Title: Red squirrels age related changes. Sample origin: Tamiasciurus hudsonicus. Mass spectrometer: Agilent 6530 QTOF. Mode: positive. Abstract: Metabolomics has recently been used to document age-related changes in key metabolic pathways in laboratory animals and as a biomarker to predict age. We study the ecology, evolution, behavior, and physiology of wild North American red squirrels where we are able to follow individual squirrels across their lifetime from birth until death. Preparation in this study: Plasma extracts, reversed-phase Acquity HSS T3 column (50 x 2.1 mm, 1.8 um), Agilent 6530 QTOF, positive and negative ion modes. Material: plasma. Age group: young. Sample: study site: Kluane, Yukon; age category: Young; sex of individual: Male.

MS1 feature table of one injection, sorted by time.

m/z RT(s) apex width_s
835.082 1534 3.7e3 8
408.763 1534 3.5e3 5
803.613 1535 5.3e3 6
520.375 1535 3.6e3 10
728.559 1536 1.5e4 5
419.786 1536 1.4e4 6
750.541 1536 6.5e3 5
633.310 1536 5.6e3 6
126.985 1536 3.8e3 10
892.551 1536 3.2e3 11
880.561 1537 4.1e3 9
884.596 1537 3.9e3 8
844.613 1538 6.4e3 6
671.575 1538 5.4e3 8
863.626 1538 3.4e3 10
639.496 1539 1.1e4 6
426.776 1540 9.1e3 5
605.315 1540 7.6e3 6
417.788 1540 2.0e4 5
815.604 1540 5.4e3 3
427.774 1540 4.7e3 6
816.089 1540 3.5e3 6
396.764 1542 8.7e3 5
815.095 1542 3.2e3 6
785.644 1542 7.2e3 5
812.089 1542 5.1e3 4
791.066 1543 4.4e3 5
809.080 1544 4.4e3 8
435.284 1544 3.5e3 9
421.771 1544 3.5e3 8
506.360 1544 1.3e4 8
339.183 1544 7.2e3 7
816.579 1544 4.7e3 7
807.589 1545 1.2e4 6
415.776 1545 3.7e3 7
811.092 1545 1.2e4 4
414.782 1545 1.0e4 7
800.089 1545 7.5e3 6
405.788 1546 1.3e4 6
872.577 1546 4.1e3 12
778.562 1546 3.6e3 4
802.601 1546 6.2e3 14
752.556 1547 1.4e4 6
619.294 1548 7.6e3 14
384.764 1548 4.9e3 5
438.793 1548 3.9e3 9
860.613 1549 1.9e4 9
835.616 1549 4.4e3 8
833.642 1550 1.1e4 7
834.629 1550 8.4e3 4
868.556 1550 5.7e3 9
827.630 1550 4.6e3 22
425.311 1550 3.3e3 4
689.517 1551 2.2e4 7
822.627 1551 1.0e4 8
784.588 1551 4.2e3 37
844.615 1551 7.3e3 7
804.572 1551 3.3e3 9
780.581 1552 7.4e3 5
884.604 1553 3.7e3 8
863.623 1553 3.3e3 6
820.620 1553 1.5e4 7
842.604 1553 1.0e4 6
799.638 1554 3.6e3 11
665.512 1555 1.2e4 8
778.573 1555 4.6e3 6
817.648 1555 7.2e3 16
113.975 1555 3.9e3 227
850.630 1557 4.8e3 9
855.729 1557 4.1e3 13
872.609 1557 3.6e3 7
615.496 1557 2.3e4 5
898.682 1559 4.1e3 9
848.618 1559 7.6e3 16
849.621 1561 4.7e3 15
918.571 1561 4.7e3 8
438.794 1562 7.8e3 6
142.990 1562 5.6e3 162
439.293 1562 4.7e3 7
665.513 1565 1.9e4 7
824.622 1566 7.9e3 8
904.593 1566 3.5e3 14
426.793 1567 1.3e4 14
844.620 1567 8.5e3 6
894.573 1567 7.1e3 14
837.104 1567 4.0e3 5
822.636 1567 1.1e4 8
802.628 1567 8.3e3 9
647.326 1567 6.7e3 11
852.651 1568 3.5e3 8
182.970 1568 6.0e3 44
780.587 1569 8.3e3 7
919.738 1570 2.0e4 17
798.640 1571 1.5e4 7
864.649 1571 3.7e3 9
616.566 1572 1.0e4 6
594.584 1572 3.2e3 6
778.572 1572 3.4e3 8
636.557 1573 8.9e3 6
756.590 1573 8.1e3 7
